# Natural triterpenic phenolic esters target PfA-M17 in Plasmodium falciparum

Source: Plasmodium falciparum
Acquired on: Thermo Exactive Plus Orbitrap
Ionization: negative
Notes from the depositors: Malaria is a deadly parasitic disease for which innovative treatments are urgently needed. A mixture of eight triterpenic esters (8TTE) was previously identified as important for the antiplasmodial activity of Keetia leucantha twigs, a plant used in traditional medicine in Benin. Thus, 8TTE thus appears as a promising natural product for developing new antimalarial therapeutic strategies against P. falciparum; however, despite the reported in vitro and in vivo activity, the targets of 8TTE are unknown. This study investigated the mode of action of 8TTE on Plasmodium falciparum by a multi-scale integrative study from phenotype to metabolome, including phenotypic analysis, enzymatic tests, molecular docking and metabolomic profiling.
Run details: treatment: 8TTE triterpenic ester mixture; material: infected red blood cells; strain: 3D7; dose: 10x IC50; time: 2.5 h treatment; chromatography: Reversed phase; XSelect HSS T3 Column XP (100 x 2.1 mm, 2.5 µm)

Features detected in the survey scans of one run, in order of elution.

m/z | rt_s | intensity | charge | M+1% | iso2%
343.258 | 766 | 5.0e5 | 1 | 24 | -
304.077 | 766 | 4.4e5 | - | - | -
177.076 | 767 | 3.2e6 | - | - | -
152.071 | 767 | 5.1e5 | - | - | -
214.107 | 767 | 4.6e5 | - | - | -
191.096 | 768 | 6.3e5 | 1 | 9 | 87
275.087 | 769 | 1.1e6 | 1 | 12 | -
273.094 | 770 | 3.7e5 | - | - | -
261.071 | 770 | 1.0e6 | 1 | 12 | -
191.087 | 770 | 5.1e5 | - | - | -
345.274 | 770 | 4.8e5 | - | - | -
202.107 | 772 | 2.3e6 | - | - | -
304.175 | 774 | 2.1e6 | 1 | 16 | -
258.206 | 775 | 4.0e6 | - | - | -
115.039 | 775 | 6.3e5 | - | - | -
238.084 | 775 | 4.9e5 | 1 | 10 | -
247.056 | 776 | 8.2e5 | - | - | -
259.209 | 777 | 6.3e5 | - | - | -
290.159 | 778 | 6.0e5 | - | - | -
202.107 | 778 | 2.6e6 | - | - | -
141.055 | 778 | 1.5e6 | 1 | 9 | -
310.198 | 778 | 6.6e5 | - | - | -
300.216 | 778 | 4.7e5 | - | - | -
215.183 | 780 | 2.4e6 | - | - | -
280.130 | 780 | 7.7e5 | - | - | -
290.213 | 780 | 1.1e6 | 1 | 16 | -
131.034 | 781 | 2.0e6 | 1 | 5 | -
262.128 | 781 | 1.4e6 | - | - | -
147.065 | 781 | 8.8e5 | 1 | 7 | -
184.097 | 781 | 4.1e5 | - | - | -
141.016 | 782 | 4.0e6 | - | - | -
157.050 | 782 | 1.1e6 | - | - | -
373.059 | 783 | 1.2e6 | 1 | 9 | -
257.038 | 783 | 1.0e6 | 1 | 8 | -
197.017 | 783 | 5.4e5 | - | - | -
351.077 | 783 | 3.4e6 | 1 | 11 | 2
158.008 | 783 | 5.1e5 | - | - | -
176.032 | 783 | 4.1e5 | - | - | -
232.154 | 785 | 2.0e6 | - | - | -
230.175 | 788 | 2.8e6 | - | - | -
306.065 | 788 | 8.6e5 | 2 | 21 | -
633.123 | 789 | 1.1e6 | 1 | 23 | 8
117.055 | 790 | 1.7e6 | 1 | 6 | -
161.045 | 790 | 8.1e5 | 1 | 7 | -
133.013 | 791 | 3.2e6 | - | - | -
159.065 | 791 | 2.8e6 | - | - | -
338.065 | 791 | 3.1e6 | 1 | 12 | 4
218.138 | 792 | 3.5e6 | - | - | -
147.029 | 792 | 1.4e6 | - | - | -
145.086 | 793 | 3.1e6 | - | - | -
154.086 | 793 | 1.2e6 | 1 | 9 | -
240.159 | 793 | 7.9e5 | 1 | 16 | -
354.059 | 794 | 1.5e6 | 1 | 10 | 5
141.016 | 795 | 3.7e6 | - | - | -
219.086 | 795 | 7.2e5 | - | - | -
259.128 | 795 | 1.9e6 | 1 | 12 | -
275.020 | 795 | 1.1e6 | 1 | 10 | -
215.016 | 795 | 6.3e5 | - | - | -
134.017 | 796 | 3.6e6 | - | - | -
174.956 | 796 | 2.4e6 | - | - | -
112.985 | 798 | 5.6e5 | - | - | -
268.190 | 798 | 5.3e5 | - | - | -
344.242 | 798 | 5.0e5 | - | - | -
282.206 | 798 | 5.0e5 | - | - | -
289.220 | 799 | 6.9e5 | - | - | -
243.214 | 799 | 4.1e5 | - | - | -
284.222 | 800 | 4.2e5 | - | - | -
160.024 | 800 | 3.5e6 | - | - | -
135.011 | 800 | 4.1e5 | - | - | -
191.087 | 801 | 4.4e5 | - | - | -
219.122 | 801 | 4.2e5 | 1 | 15 | -
242.211 | 801 | 2.9e6 | - | - | -
230.138 | 801 | 4.1e5 | - | - | -
172.097 | 802 | 3.4e6 | - | - | -
210.149 | 802 | 8.7e5 | 1 | 15 | -
156.102 | 802 | 2.3e6 | - | - | -
191.095 | 803 | 6.1e5 | - | - | -
190.053 | 805 | 1.1e6 | 1 | 8 | -
141.016 | 806 | 3.8e6 | - | - | -
274.165 | 806 | 3.7e6 | - | - | -
129.019 | 806 | 3.4e6 | 1 | 5 | -
219.086 | 806 | 8.2e5 | - | - | -
275.149 | 806 | 5.1e5 | 1 | 17 | -
273.094 | 806 | 4.7e5 | - | - | -
173.044 | 806 | 3.8e5 | - | - | -
317.195 | 806 | 4.0e5 | 1 | 21 | -
145.050 | 808 | 1.6e6 | 1 | 7 | -
187.097 | 808 | 1.4e6 | 1 | 9 | -
231.178 | 808 | 7.4e5 | - | - | -
272.222 | 808 | 5.3e5 | - | - | -
143.070 | 808 | 3.8e6 | - | - | -
174.040 | 808 | 6.8e5 | - | - | -
286.164 | 809 | 9.0e5 | - | - | -
302.196 | 809 | 7.3e5 | - | - | -
275.087 | 809 | 2.5e6 | 1 | 11 | -
268.131 | 809 | 6.0e5 | - | - | -
243.061 | 810 | 3.8e5 | - | - | -
185.081 | 810 | 4.5e5 | 1 | 11 | -
188.055 | 811 | 2.1e6 | 1 | 8 | -
245.076 | 811 | 1.2e6 | 1 | 12 | -
149.008 | 811 | 5.6e5 | - | - | -
243.122 | 811 | 5.2e5 | - | - | -
128.017 | 811 | 4.4e5 | - | - | -
141.016 | 812 | 3.1e6 | - | - | -
231.061 | 812 | 1.6e6 | 1 | 10 | -
131.071 | 812 | 1.2e6 | 1 | 7 | -
143.070 | 812 | 3.8e6 | - | - | -
292.175 | 812 | 7.8e5 | - | - | -
233.157 | 813 | 1.5e6 | 1 | 8 | -
604.067 | 813 | 1.0e6 | 1 | 16 | -
158.081 | 813 | 7.2e5 | - | - | -
587.027 | 813 | 5.8e5 | 1 | 17 | -
226.144 | 815 | 3.6e6 | 1 | 13 | -
289.164 | 815 | 2.2e6 | 1 | 16 | -
163.024 | 815 | 8.7e5 | - | - | -
144.102 | 815 | 3.9e5 | - | - | -
606.071 | 816 | 3.4e6 | 1 | 20 | 5
143.034 | 816 | 6.2e5 | - | - | -
386.031 | 817 | 8.8e5 | 1 | 9 | 9
218.138 | 817 | 3.8e6 | - | - | -
212.128 | 817 | 1.0e6 | - | - | -
199.006 | 817 | 4.9e5 | - | - | -
272.149 | 817 | 4.4e5 | - | - | -
376.134 | 819 | 5.2e5 | 1 | 14 | -
256.190 | 821 | 1.3e6 | 1 | 15 | -
288.180 | 821 | 1.2e6 | - | - | -
142.086 | 821 | 1.2e6 | 1 | 9 | -
275.168 | 821 | 5.4e5 | - | - | -
218.138 | 821 | 4.0e6 | - | - | -
260.149 | 821 | 1.6e6 | 1 | 15 | -
172.133 | 821 | 1.2e6 | - | - | -
155.070 | 821 | 1.0e6 | 1 | 9 | -
299.232 | 821 | 8.4e5 | 1 | 18 | -
228.159 | 821 | 7.9e5 | 1 | 16 | -
182.117 | 821 | 7.8e5 | 1 | 12 | -
127.076 | 821 | 7.2e5 | 1 | 8 | -
219.086 | 821 | 6.7e5 | - | - | -
186.112 | 821 | 5.4e5 | 1 | 11 | -
268.227 | 821 | 4.4e5 | - | - | -
149.008 | 822 | 1.6e6 | 1 | 4 | -
136.076 | 822 | 1.5e6 | 1 | 8 | -
196.937 | 822 | 1.4e6 | - | - | -
328.248 | 822 | 1.1e6 | 1 | 20 | -
157.086 | 822 | 7.4e5 | - | - | -
232.045 | 822 | 6.9e5 | - | - | -
359.290 | 822 | 4.3e5 | 1 | 16 | -
256.958 | 822 | 3.9e5 | - | - | -
161.045 | 823 | 9.3e5 | 1 | 8 | -
163.024 | 823 | 1.7e6 | 1 | 6 | -
402.009 | 823 | 5.4e5 | 1 | 11 | -
245.076 | 823 | 4.8e5 | - | - | -
275.016 | 825 | 4.0e6 | 1 | 8 | 2
127.585 | 825 | 1.9e6 | - | - | -
450.979 | 825 | 1.2e6 | 1 | 10 | -
350.910 | 825 | 2.8e6 | - | - | -
200.952 | 825 | 1.4e6 | - | - | -
145.050 | 825 | 1.3e6 | - | - | -
189.076 | 825 | 1.2e6 | 1 | 10 | -
526.865 | 825 | 1.2e6 | - | - | -
358.904 | 826 | 1.9e6 | 1 | 4 | -
138.970 | 826 | 4.8e5 | - | - | -
614.863 | 827 | 3.7e6 | - | - | -
651.408 | 827 | 8.0e5 | - | - | -
175.208 | 827 | 3.7e5 | - | - | -
127.585 | 827 | 2.2e6 | - | - | -
703.347 | 827 | 7.8e5 | - | - | -
174.626 | 827 | 7.1e5 | - | - | -
214.967 | 827 | 4.6e5 | - | - | -
966.789 | 828 | 1.5e6 | 1 | 16 | -
827.371 | 828 | 1.4e6 | - | - | -
534.867 | 828 | 9.5e5 | - | - | -
943.383 | 828 | 8.1e5 | 1 | 12 | -
138.970 | 828 | 6.7e5 | - | - | -
615.365 | 828 | 4.4e5 | 2 | 85 | -
199.956 | 828 | 4.0e5 | - | - | -
739.389 | 828 | 1.3e6 | - | - | -
915.352 | 828 | 1.0e6 | - | - | -
855.401 | 828 | 6.1e5 | 1 | 20 | -
767.420 | 828 | 4.2e5 | - | - | -
143.070 | 829 | 1.9e6 | 1 | 10 | -
174.948 | 829 | 7.8e5 | - | - | -
791.328 | 829 | 6.2e5 | 2 | 100 | -
174.922 | 829 | 5.3e5 | - | - | -
174.965 | 829 | 5.2e5 | - | - | -
174.975 | 829 | 5.0e5 | - | - | -
174.973 | 829 | 8.6e5 | - | - | -
133.013 | 829 | 4.8e5 | - | - | -
357.908 | 829 | 4.7e5 | - | - | -
174.933 | 829 | 4.3e5 | - | - | -
351.101 | 829 | 3.8e5 | - | - | -
175.020 | 830 | 9.8e5 | - | - | -
174.893 | 830 | 8.4e5 | - | - | -
526.906 | 830 | 5.9e5 | - | - | -
218.138 | 831 | 2.0e6 | - | - | -
143.070 | 831 | 1.9e6 | - | - | -
174.938 | 831 | 1.4e6 | - | - | -
158.118 | 831 | 1.1e6 | - | - | -
174.971 | 831 | 1.0e6 | - | - | -
350.871 | 831 | 4.2e5 | - | - | -
536.911 | 831 | 1.2e6 | 1 | 6 | -
174.939 | 831 | 1.1e6 | - | - | -
129.055 | 831 | 6.6e5 | - | - | -
127.076 | 831 | 4.3e5 | - | - | -
370.976 | 832 | 1.7e6 | 1 | 11 | -
159.065 | 833 | 2.1e6 | - | - | -
133.013 | 833 | 3.8e5 | - | - | -
218.138 | 833 | 3.0e6 | - | - | -
147.029 | 833 | 5.6e5 | - | - | -
131.071 | 834 | 2.7e6 | - | - | -
205.034 | 834 | 9.3e5 | 1 | 9 | -
136.076 | 834 | 8.1e5 | - | - | -
204.998 | 834 | 4.1e5 | - | - | -
159.065 | 835 | 2.4e6 | 1 | 7 | -
274.980 | 835 | 9.0e5 | - | - | -
202.035 | 835 | 5.6e5 | - | - | -
147.029 | 835 | 5.8e5 | - | - | -
131.071 | 836 | 3.1e6 | 1 | 7 | -
282.951 | 836 | 2.5e6 | 1 | 3 | 5
175.019 | 836 | 5.7e5 | - | - | -
158.118 | 836 | 3.0e6 | - | - | -
233.102 | 836 | 1.6e6 | - | - | -
264.950 | 836 | 3.7e5 | - | - | -
115.039 | 837 | 5.7e5 | - | - | -
196.922 | 837 | 5.6e5 | - | - | -
155.071 | 837 | 2.6e6 | - | - | -
528.265 | 837 | 1.1e6 | 1 | 25 | -
270.975 | 837 | 9.4e5 | - | - | -
402.993 | 838 | 1.5e6 | 1 | 11 | -
145.086 | 839 | 6.9e5 | - | - | -
442.015 | 839 | 6.0e5 | 1 | 15 | -
578.956 | 839 | 4.3e5 | - | - | -
232.154 | 839 | 3.7e6 | - | - | -
232.045 | 839 | 9.1e5 | - | - | -
140.966 | 839 | 6.7e5 | - | - | -
191.019 | 840 | 1.2e6 | - | - | -
196.922 | 840 | 1.1e6 | - | - | -
624.849 | 840 | 7.4e5 | - | - | -
270.975 | 840 | 2.7e6 | 1 | 6 | 4
174.959 | 840 | 2.5e6 | - | - | -
111.081 | 841 | 3.4e6 | - | - | -
111.008 | 841 | 1.7e6 | 1 | 6 | -
154.998 | 841 | 1.4e6 | 1 | 7 | -
348.971 | 841 | 6.0e5 | - | - | -
168.990 | 841 | 5.4e5 | - | - | -
308.977 | 841 | 3.8e5 | - | - | -
111.081 | 842 | 3.9e6 | - | - | -
218.138 | 842 | 3.3e6 | - | - | -
191.019 | 842 | 3.0e6 | - | - | -
514.950 | 842 | 1.4e6 | 1 | 9 | 4
156.074 | 843 | 1.1e6 | - | - | -
246.060 | 843 | 2.7e6 | - | - | -
742.064 | 843 | 1.8e6 | 1 | 23 | 6
141.055 | 843 | 1.6e6 | 1 | 8 | -
203.055 | 843 | 6.6e5 | 1 | 11 | -
918.027 | 843 | 6.1e5 | 1 | 30 | -
174.951 | 844 | 3.0e6 | - | - | -
156.102 | 844 | 1.1e6 | - | - | -
347.169 | 844 | 1.0e6 | 1 | 17 | -
196.937 | 844 | 9.6e5 | - | - | -
350.930 | 844 | 5.7e5 | - | - | -
174.939 | 844 | 5.6e5 | - | - | -
174.973 | 844 | 5.2e5 | - | - | -
174.968 | 844 | 4.2e5 | - | - | -
171.066 | 844 | 3.0e6 | - | - | -
302.232 | 845 | 3.1e6 | - | - | -
227.175 | 845 | 9.3e5 | 1 | 15 | -
368.997 | 845 | 7.6e5 | 1 | 8 | -
202.107 | 845 | 7.2e5 | 1 | 10 | -
175.018 | 845 | 4.3e5 | - | - | -
218.138 | 845 | 3.1e6 | - | - | -
406.242 | 845 | 4.4e5 | 1 | 27 | -
374.877 | 846 | 7.8e5 | - | - | -
131.071 | 847 | 3.5e6 | - | - | -
192.022 | 847 | 1.8e6 | - | - | -
260.149 | 847 | 1.5e6 | 1 | 15 | -
154.965 | 848 | 4.7e5 | - | - | -
200.128 | 848 | 8.6e5 | 1 | 10 | -
191.014 | 848 | 7.8e5 | - | - | -
131.071 | 849 | 3.5e6 | - | - | -
548.864 | 849 | 8.0e5 | - | - | -
129.091 | 849 | 4.0e5 | - | - | -
174.959 | 850 | 2.1e6 | - | - | -
320.976 | 850 | 7.9e5 | 1 | 8 | -
366.982 | 851 | 1.0e6 | 1 | 8 | -
230.175 | 851 | 9.5e5 | 1 | 15 | -
261.133 | 851 | 4.1e5 | 1 | 18 | -
217.015 | 851 | 4.0e5 | - | - | -
256.190 | 851 | 3.7e5 | - | - | -
275.016 | 852 | 6.0e5 | - | - | -
344.242 | 852 | 5.3e5 | - | - | -
244.190 | 852 | 4.7e5 | - | - | -
268.227 | 853 | 5.6e5 | 1 | 22 | -
304.175 | 854 | 2.7e6 | 1 | 16 | -
276.987 | 855 | 2.1e6 | 1 | 5 | -
196.937 | 855 | 1.2e6 | - | - | -
272.222 | 855 | 8.3e5 | 1 | 17 | -
176.935 | 855 | 7.3e5 | - | - | -
219.086 | 855 | 4.2e5 | - | - | -
298.068 | 856 | 3.8e6 | - | - | -
161.081 | 856 | 3.1e6 | 1 | 7 | -
166.974 | 856 | 2.5e6 | 1 | 3 | 5
342.937 | 856 | 8.5e5 | - | - | -
474.031 | 856 | 6.2e5 | 1 | 13 | -
114.092 | 856 | 3.9e5 | - | - | -
174.953 | 857 | 1.5e6 | - | - | -
142.086 | 857 | 5.0e5 | - | - | -
268.190 | 857 | 9.2e5 | - | - | -
232.118 | 857 | 6.3e5 | - | - | -
200.164 | 857 | 4.7e5 | - | - | -
372.310 | 857 | 4.6e5 | - | - | -
299.071 | 857 | 3.8e5 | - | - | -
288.180 | 858 | 3.0e6 | - | - | -
601.983 | 858 | 2.0e6 | 1 | 12 | -
284.258 | 859 | 1.1e6 | - | - | -
203.091 | 859 | 5.5e5 | - | - | -
171.065 | 860 | 2.1e6 | - | - | -
159.065 | 860 | 9.3e5 | - | - | -
145.083 | 860 | 3.9e5 | - | - | -
143.034 | 861 | 3.0e6 | - | - | -
338.987 | 861 | 1.3e6 | 1 | 7 | -
212.128 | 861 | 8.7e5 | 1 | 13 | -
157.086 | 862 | 3.4e6 | 1 | 9 | -
378.248 | 862 | 6.2e5 | 1 | 20 | -
205.034 | 863 | 1.1e6 | 1 | 7 | -
182.987 | 864 | 2.8e6 | - | - | -
289.212 | 865 | 4.7e5 | 1 | 19 | -
275.160 | 865 | 4.3e5 | - | - | -
175.060 | 865 | 3.9e5 | - | - | -
182.987 | 867 | 3.9e6 | 1 | 4 | -
217.088 | 867 | 5.5e5 | - | - | -
329.159 | 867 | 4.9e5 | 1 | 17 | -
388.232 | 867 | 1.7e6 | 1 | 22 | -
339.065 | 867 | 6.5e5 | 1 | 11 | -
155.067 | 868 | 1.4e6 | 1 | 8 | 24
384.237 | 868 | 6.6e5 | 1 | 25 | -
155.075 | 868 | 4.4e5 | - | - | -
211.096 | 868 | 5.9e5 | - | - | -
163.039 | 868 | 5.5e5 | - | - | -
158.081 | 869 | 7.3e5 | - | - | -
369.274 | 869 | 3.8e5 | - | - | -
268.131 | 870 | 1.3e6 | 1 | 11 | 34
112.985 | 870 | 6.3e5 | - | - | -
202.144 | 870 | 4.1e5 | - | - | -
292.175 | 871 | 1.4e6 | 1 | 15 | -
243.008 | 871 | 6.6e5 | - | - | -
174.113 | 871 | 4.3e5 | - | - | -
219.086 | 871 | 4.5e5 | 1 | 12 | -
233.102 | 872 | 2.6e6 | - | - | -
174.959 | 872 | 7.4e5 | - | - | -
305.043 | 872 | 7.1e5 | - | - | -
300.180 | 873 | 6.3e5 | - | - | -
208.133 | 873 | 3.1e6 | - | - | -
256.227 | 874 | 5.8e5 | - | - | -
157.050 | 874 | 4.8e5 | - | - | -
158.118 | 875 | 3.9e6 | - | - | -
172.097 | 875 | 3.3e6 | - | - | -
154.087 | 875 | 5.3e5 | - | - | -
251.175 | 875 | 4.1e5 | 1 | 15 | -
284.149 | 875 | 4.1e5 | 1 | 18 | -
208.133 | 876 | 3.7e6 | 1 | 13 | -
180.066 | 876 | 3.9e5 | - | - | -
129.055 | 877 | 2.3e6 | 1 | 6 | -
127.076 | 877 | 2.2e6 | - | - | -
170.081 | 877 | 4.2e5 | - | - | -
243.170 | 879 | 7.0e5 | 1 | 15 | -
121.029 | 879 | 3.3e6 | - | - | -
345.238 | 879 | 2.5e6 | 1 | 20 | -
244.154 | 879 | 2.4e6 | 1 | 13 | -
285.217 | 879 | 1.4e6 | 1 | 18 | -
216.123 | 879 | 4.9e5 | - | - | -
321.193 | 879 | 4.0e5 | 1 | 17 | 27
269.258 | 880 | 7.2e5 | 1 | 19 | -
302.159 | 880 | 6.7e5 | 1 | 20 | -
268.190 | 881 | 1.2e6 | 1 | 17 | -
280.131 | 881 | 5.9e5 | - | - | -
258.206 | 881 | 5.8e5 | - | - | -
184.133 | 881 | 5.8e5 | - | - | -
329.279 | 883 | 1.1e6 | 1 | 22 | -
196.975 | 883 | 5.9e5 | - | - | -
275.149 | 884 | 4.6e5 | - | - | -
187.060 | 884 | 9.1e5 | 1 | 9 | -
401.336 | 884 | 7.9e5 | 1 | 25 | -
169.047 | 884 | 7.0e5 | - | - | -
174.952 | 884 | 7.0e5 | - | - | -
341.315 | 884 | 5.5e5 | 1 | 24 | -
422.085 | 885 | 1.1e6 | 1 | 16 | -
205.070 | 885 | 4.7e5 | - | - | -
237.159 | 885 | 4.2e5 | - | - | -
285.181 | 887 | 3.8e5 | 1 | 17 | -
242.139 | 887 | 6.9e5 | - | - | -
345.274 | 887 | 5.1e5 | 1 | 18 | -
170.118 | 888 | 1.6e6 | - | - | -
198.112 | 888 | 1.3e6 | - | - | -
174.952 | 888 | 6.4e5 | - | - | -
180.102 | 888 | 3.9e5 | - | - | -
213.160 | 888 | 4.8e5 | - | - | -
273.181 | 889 | 3.9e5 | - | - | -
196.133 | 890 | 4.0e5 | - | - | -
187.096 | 890 | 3.2e6 | 1 | 10 | -
230.138 | 890 | 1.4e6 | 1 | 12 | -
